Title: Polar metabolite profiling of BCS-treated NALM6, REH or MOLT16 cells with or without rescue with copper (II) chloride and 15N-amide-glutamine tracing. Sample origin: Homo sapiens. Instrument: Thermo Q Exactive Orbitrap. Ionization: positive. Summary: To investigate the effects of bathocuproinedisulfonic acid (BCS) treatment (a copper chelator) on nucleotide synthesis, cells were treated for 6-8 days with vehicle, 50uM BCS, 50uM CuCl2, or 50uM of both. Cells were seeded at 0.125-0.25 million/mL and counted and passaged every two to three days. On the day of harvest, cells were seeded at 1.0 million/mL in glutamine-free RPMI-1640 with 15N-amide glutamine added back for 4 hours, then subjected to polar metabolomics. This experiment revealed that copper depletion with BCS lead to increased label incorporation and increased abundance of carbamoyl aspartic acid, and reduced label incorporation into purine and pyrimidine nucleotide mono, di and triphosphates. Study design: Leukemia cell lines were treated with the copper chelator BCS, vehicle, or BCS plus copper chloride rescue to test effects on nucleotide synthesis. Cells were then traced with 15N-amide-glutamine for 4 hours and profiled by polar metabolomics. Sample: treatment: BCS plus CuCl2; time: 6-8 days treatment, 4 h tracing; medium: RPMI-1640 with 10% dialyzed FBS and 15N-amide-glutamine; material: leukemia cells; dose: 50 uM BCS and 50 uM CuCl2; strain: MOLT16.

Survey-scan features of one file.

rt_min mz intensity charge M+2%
0.19 85.076 1.8e7 - -
0.19 110.071 1.8e6 - -
0.19 119.082 1.2e6 - -
0.24 81.045 1.6e6 - -
0.29 85.076 1.6e7 - -
0.44 101.071 3.5e6 - -
0.44 112.087 3.3e6 - -
0.44 122.071 2.7e6 - -
0.44 137.082 2.3e6 - -
0.44 128.118 2.1e6 - -
0.44 111.092 2.0e6 - -
0.44 97.076 1.3e6 - -
0.44 155.093 1.0e6 - -
0.57 112.087 2.0e6 - -
0.69 140.082 2.4e6 - -
0.69 112.087 2.3e6 - -
0.84 85.076 1.1e7 - -
0.84 103.087 2.3e6 - -
0.84 128.118 1.4e6 - -
1.05 125.090 4.2e6 - -
1.12 85.076 8.5e6 - -
1.17 85.076 1.3e7 - -
1.17 122.071 1.5e6 - -
1.30 125.090 3.6e6 - -
1.35 103.087 2.2e6 - -
1.37 85.076 1.5e7 1 -
1.55 125.090 3.2e6 - -
1.62 112.087 1.7e6 - -
1.67 790.555 1.7e6 1 -
1.67 812.541 1.5e6 1 -
1.67 838.551 1.3e6 1 -
1.67 836.537 1.0e6 1 -
1.70 904.587 4.4e6 1 26
1.70 627.531 1.4e6 1 22
1.70 902.391 1.4e6 1 18
1.77 724.522 4.4e6 1 18
1.77 752.551 3.9e6 1 25
1.77 750.534 2.3e6 1 -
1.77 834.598 2.2e6 1 -
1.77 832.582 1.5e6 1 -
1.77 748.520 1.3e6 1 -
1.77 822.632 1.2e6 1 -
1.77 766.531 1.1e6 1 -
1.77 776.551 1.1e6 1 -
1.80 760.578 4.1e7 1 14
1.80 732.551 2.2e7 1 28
1.80 768.583 1.4e7 1 20
1.80 782.564 1.2e7 1 -
1.80 786.595 1.2e7 1 -
1.80 810.596 1.0e7 1 27
1.80 718.570 9.7e6 1 27
1.80 758.563 8.5e6 1 -
1.80 808.581 8.0e6 1 -
1.80 788.610 7.2e6 1 14
1.80 796.616 7.2e6 1 16
1.80 794.600 6.7e6 1 -
1.80 784.578 5.4e6 1 -
1.80 746.603 5.0e6 1 15
1.80 768.547 4.8e6 1 19
1.80 746.567 3.1e6 1 16
1.80 766.568 3.0e6 1 -
1.80 792.585 2.5e6 1 -
1.80 806.565 2.4e6 1 -
1.80 84.509 1.9e6 - -
1.80 836.607 1.8e6 1 -
1.80 744.588 1.5e6 1 -
1.80 730.535 1.4e6 1 -
1.80 339.343 1.4e6 - -
1.80 392.286 1.4e6 - -
1.80 820.618 1.3e6 1 -
1.80 774.594 1.2e6 1 -
1.80 384.771 1.2e6 2 -
1.80 780.547 1.1e6 1 -
1.80 772.614 1.1e6 1 -
1.80 81.394 1.0e6 - -
1.80 772.578 9.7e5 1 -
1.80 778.568 9.5e5 1 -
1.87 85.076 1.9e7 1 -
1.87 103.087 3.1e6 - -
1.87 83.060 2.0e6 - -
1.87 128.118 1.8e6 - -
1.87 706.534 1.8e6 - -
1.89 149.060 1.2e7 - -
1.89 393.285 7.6e6 1 -
1.89 338.341 6.1e6 - -
1.89 376.258 4.2e6 1 -
1.89 442.036 3.5e6 - -
1.89 311.184 3.4e6 1 -
1.89 474.009 1.9e6 1 14
1.89 434.311 1.7e6 1 -
1.89 360.179 1.3e6 - -
1.89 680.517 1.0e6 1 -
1.89 343.152 1.0e6 1 -
1.89 336.325 9.9e5 1 -
1.92 98.071 1.4e7 - -
1.92 125.090 5.8e6 - -
1.92 703.570 5.6e6 1 -
1.92 163.076 3.0e6 1 -
1.92 81.045 2.1e6 - -
1.92 239.127 1.3e6 1 -
1.92 99.055 1.0e6 - -
1.97 149.060 1.2e7 1 -
1.97 315.122 3.8e6 1 -
1.97 332.148 3.6e6 1 -
2.04 524.372 1.5e6 1 -
2.06 160.043 1.0e6 - -
2.09 335.105 1.4e6 1 -
2.14 496.340 1.1e6 - -
2.16 226.180 4.6e6 1 -
2.18 244.190 2.8e6 1 -
2.18 228.195 2.7e6 - -
2.23 348.063 2.0e6 1 -
2.23 459.067 1.9e6 1 7
2.31 122.097 1.1e6 - -
2.41 238.082 3.8e6 1 -
2.41 192.160 2.5e6 1 -
2.41 239.148 1.7e6 - -
2.43 137.071 2.9e6 1 -
2.45 239.066 9.8e7 1 1
2.45 167.082 7.5e6 - -
2.45 195.077 7.0e6 1 -
2.45 133.076 1.9e6 - -
2.45 177.066 1.0e6 - -
2.48 195.123 3.0e6 1 -
2.50 149.071 5.4e6 1 -
2.50 121.076 2.1e6 1 -
2.50 239.061 1.1e6 - -
2.53 167.082 2.8e7 1 -
2.68 85.076 1.8e7 1 -
2.68 521.084 8.0e6 1 7
2.68 112.087 2.8e6 1 -
2.68 126.103 2.6e6 1 5
2.68 122.071 2.4e6 1 -
2.68 151.098 2.3e6 - -
2.68 110.071 1.7e6 - -
2.68 128.118 1.7e6 - -
2.68 87.092 1.6e6 - -
2.68 153.114 1.6e6 - -
2.68 136.087 1.4e6 - -
2.68 111.092 1.2e6 - -
2.72 366.074 1.1e6 1 -
2.80 124.087 6.6e7 - -
2.82 140.082 2.6e6 - -
2.82 123.079 1.2e6 - -
2.90 144.982 2.3e6 - -
2.92 183.077 1.2e6 - -
2.92 212.056 1.0e6 - -
2.95 155.082 5.1e6 1 -
2.95 102.055 1.6e6 - -
2.97 123.056 1.8e6 - -
3.00 166.098 2.0e6 - -
3.09 192.087 4.0e6 1 -
3.14 124.087 5.0e7 - -
3.17 313.102 1.8e6 1 -
3.39 185.092 1.8e7 1 -
3.39 85.076 1.5e7 1 -
3.44 290.086 3.4e6 1 -
3.49 170.081 1.3e6 1 -
3.51 85.076 1.2e7 - -
3.54 113.071 2.2e7 1 -
3.54 477.950 4.9e6 1 18
3.54 95.060 1.8e6 1 -
3.56 878.873 1.9e6 1 34
3.58 131.034 1.2e6 - -
3.61 85.076 1.6e7 - -
3.63 873.917 2.6e6 1 30
3.63 466.906 2.1e6 - -
3.66 450.932 7.2e6 1 13
3.66 168.066 1.1e6 - -
3.75 343.112 3.9e6 1 -
3.78 213.087 1.1e6 1 -
3.85 215.102 1.4e6 - -
3.85 110.071 1.2e6 - -
3.90 445.977 8.6e7 1 12
3.90 257.076 2.3e7 1 -
3.90 172.061 2.4e6 1 -
3.90 410.939 1.6e6 - -
3.92 180.087 8.8e6 1 -
4.04 124.087 4.8e7 - -
4.04 301.102 1.8e6 1 -
4.09 122.071 1.1e6 - -
4.16 136.062 7.5e6 1 5
4.19 481.048 3.7e6 1 -
4.19 122.071 1.5e6 - -
4.21 143.082 5.3e6 1 -
4.38 117.085 2.6e6 1 -
4.38 841.943 1.0e6 1 -
4.57 289.054 1.0e7 1 3
4.65 166.086 5.0e6 - -
4.65 148.061 2.4e6 - -
4.67 112.087 1.9e6 1 -
4.67 101.071 1.6e6 - -
4.67 73.076 1.0e6 - -
4.72 85.076 9.6e6 - -
4.84 120.081 5.7e6 1 -
4.86 176.114 1.8e7 - -
4.86 166.087 1.2e7 1 -
4.86 129.105 1.1e7 - -
4.86 175.110 1.4e6 - -
4.91 85.076 4.2e6 - -
4.98 148.061 3.3e6 1 6
4.98 89.997 1.2e6 - -
5.01 222.097 3.9e6 - -
5.01 220.118 2.8e6 1 -
5.01 221.113 1.9e6 - -
5.01 140.082 1.4e6 1 -
5.01 309.064 1.1e6 1 -
5.01 136.087 9.8e5 - -
5.06 173.092 4.1e6 - -
5.08 202.071 1.2e6 1 -
5.11 85.076 1.0e7 1 -
5.11 132.102 2.2e6 - -
5.11 126.103 1.5e6 - -
5.13 413.993 1.5e6 - -
5.15 129.105 3.5e6 - -
5.18 89.997 1.1e6 - -
5.20 139.119 3.1e6 - -
5.23 88.076 1.0e6 1 -
5.25 173.092 7.5e6 1 -
5.27 111.055 1.1e6 - -
5.32 86.096 3.0e6 - -
5.39 139.119 7.7e6 - -
5.47 809.975 2.7e7 1 24
5.47 378.967 2.4e6 - -
5.47 89.997 1.3e6 - -
5.49 415.008 2.6e7 - -
5.49 192.087 5.1e6 1 -
5.54 413.993 1.6e6 - -
5.56 255.043 9.3e6 1 5
5.56 241.027 1.6e6 1 5
5.61 414.005 1.5e8 - -
5.61 416.000 1.2e7 1 2
5.61 127.062 1.3e6 - -
5.68 112.087 1.7e6 - -
5.68 364.988 1.4e6 - -
5.68 73.076 1.1e6 - -
5.68 97.076 1.1e6 - -
5.76 287.086 1.1e6 1 -
5.78 415.097 4.5e6 1 4
5.78 301.048 2.9e6 1 5
5.78 438.059 9.8e5 1 -
5.88 139.119 1.4e7 - -
5.88 263.075 1.8e6 - -
5.90 124.087 3.8e7 1 -
5.90 132.102 2.8e7 1 -
5.90 86.097 7.6e6 1 -
5.90 92.110 3.1e6 - -
5.93 98.071 7.0e6 - -
6.00 150.058 1.9e6 - -
6.00 337.030 1.6e6 - -
6.05 85.076 7.6e6 1 -
6.05 284.069 7.3e6 1 4
6.05 126.103 1.8e6 - -
6.17 150.059 8.5e6 - -
6.19 188.071 3.0e6 1 -
6.19 205.097 2.2e6 1 -
6.24 156.072 1.6e7 - -
6.24 120.066 8.7e6 - -
6.24 90.055 1.5e6 - -
6.27 150.059 9.8e6 1 5
6.27 138.049 5.8e6 - -
6.27 133.032 4.1e6 1 4
6.29 203.103 2.9e6 1 11
6.29 192.051 1.1e6 - -
6.31 132.102 6.0e6 - -
6.31 217.045 1.7e6 - -
6.31 309.064 1.5e6 - -
6.31 131.082 1.3e6 - -
6.31 428.083 1.2e6 - -
6.31 136.087 1.2e6 - -
6.31 203.067 1.2e6 - -
6.31 410.072 1.1e6 - -
6.31 168.012 1.1e6 1 -
6.31 154.098 1.0e6 - -
6.31 233.077 1.0e6 - -
6.31 179.093 9.6e5 - -
6.41 102.055 1.2e7 1 -
6.41 120.066 9.4e6 - -
6.44 222.097 2.2e6 1 -
6.51 141.066 2.6e6 - -
6.51 159.077 2.0e6 1 -
6.80 418.960 6.0e6 1 9
6.80 434.934 1.1e6 1 -
6.82 814.930 4.9e6 1 22
6.95 85.076 7.2e6 - -
7.02 158.154 1.9e6 1 -
7.07 120.066 1.6e7 1 -
7.07 118.086 4.0e6 1 -
7.07 126.103 2.6e6 - -
7.07 128.118 2.2e6 - -
7.07 87.092 1.6e6 - -
7.07 111.092 1.2e6 - -
7.09 124.100 2.9e6 - -
7.12 116.071 3.2e7 - -
7.12 122.085 7.0e6 - -
7.14 165.051 1.3e6 1 13
7.19 120.066 1.3e7 - -
7.19 118.086 4.0e6 - -
7.19 287.086 1.5e6 1 -
7.22 157.061 5.7e6 1 -
7.22 245.076 1.2e6 1 -
7.24 257.076 4.4e6 1 -
7.24 139.050 3.9e6 1 -
7.24 126.103 2.9e6 - -
7.24 192.051 2.3e6 1 43
7.24 387.102 1.4e6 1 -
7.24 127.050 1.3e6 - -
7.24 276.070 1.1e6 1 -
7.24 202.071 1.0e6 - -
7.26 282.082 1.6e6 1 -
7.26 303.081 1.2e6 1 -
7.29 275.087 5.1e6 1 -
7.31 116.071 7.9e7 1 -
7.31 122.085 1.7e7 - -
7.31 70.065 2.0e6 - -
7.31 306.081 1.3e6 1 -
7.31 229.082 1.2e6 - -
7.34 85.076 2.3e7 - -
7.34 98.071 1.5e7 - -
7.34 128.118 4.6e6 - -
7.34 101.071 3.0e6 1 -
7.34 111.092 2.6e6 - -
7.36 137.082 2.0e6 - -
7.36 97.076 1.5e6 - -
7.39 247.092 2.2e6 1 -
7.39 191.103 1.6e6 - -
7.43 378.138 3.2e6 1 -
7.43 322.076 1.4e6 - -
7.46 220.082 1.8e6 1 -
7.48 122.072 2.3e6 - -
7.48 110.071 1.9e6 - -
7.48 119.082 1.5e6 - -
7.51 85.076 2.1e7 1 -
7.53 263.075 3.7e7 1 2
7.53 192.109 1.6e7 - -
7.53 182.081 1.3e7 1 -
7.53 245.065 1.2e7 1 1
7.53 122.085 4.2e6 - -
7.53 145.100 4.0e6 - -
7.53 136.076 3.9e6 - -
7.53 174.085 3.7e6 - -
7.53 285.057 3.6e6 1 -
7.53 165.055 3.3e6 1 -
7.53 454.177 2.2e6 1 -
7.53 444.149 1.7e6 1 -
7.53 130.068 1.6e6 - -
7.53 220.095 1.5e6 1 -
7.53 115.039 1.5e6 - -
7.53 382.133 1.3e6 1 -
7.53 123.044 1.2e6 - -
7.56 116.071 1.8e7 - -
7.56 256.092 1.5e6 1 -
7.56 187.072 1.3e6 - -
7.58 81.045 2.5e6 - -
7.58 99.079 1.9e6 - -
7.58 100.063 1.4e6 - -
7.58 99.075 1.3e6 - -
7.58 123.079 1.1e6 - -
7.61 189.087 4.2e6 1 -
7.63 171.077 1.4e6 1 -
7.63 217.082 1.2e6 - -
7.68 292.102 1.0e6 1 -
7.70 120.066 7.4e6 - -
7.73 85.076 2.2e7 1 -
7.75 162.113 7.0e6 1 -
7.75 122.081 9.8e5 - -
7.78 112.087 4.9e6 - -
7.78 230.027 4.4e6 - -
7.83 284.069 5.4e6 1 4
7.83 146.118 1.6e6 1 -
7.83 278.086 1.6e6 1 -
7.83 136.087 1.3e6 1 -
7.83 156.029 1.2e6 - -
7.83 307.065 1.2e6 1 89
7.85 208.045 2.6e6 1 -
7.85 274.103 2.5e6 1 -
7.85 190.035 1.8e6 - -
7.87 99.079 1.4e6 - -
7.87 124.083 9.9e5 - -
7.90 124.082 1.1e6 - -
7.92 103.087 5.9e6 - -
7.92 192.125 1.0e6 - -
8.02 166.053 4.6e6 - -
8.02 111.092 4.2e6 - -
8.02 139.098 9.9e5 - -
8.05 250.105 3.3e6 1 -
8.07 103.087 5.2e6 - -
8.07 101.071 3.1e6 - -
8.07 329.060 1.3e6 1 -
8.09 126.103 7.9e6 - -
8.09 128.118 6.2e6 1 -
8.09 87.092 4.6e6 - -
8.09 153.114 4.5e6 - -
8.09 151.098 3.8e6 - -
8.09 137.035 3.4e6 - -
8.09 81.045 2.4e6 - -
8.09 122.072 2.4e6 - -
8.09 99.079 2.0e6 - -
8.09 138.103 1.8e6 - -
8.09 165.114 1.4e6 - -
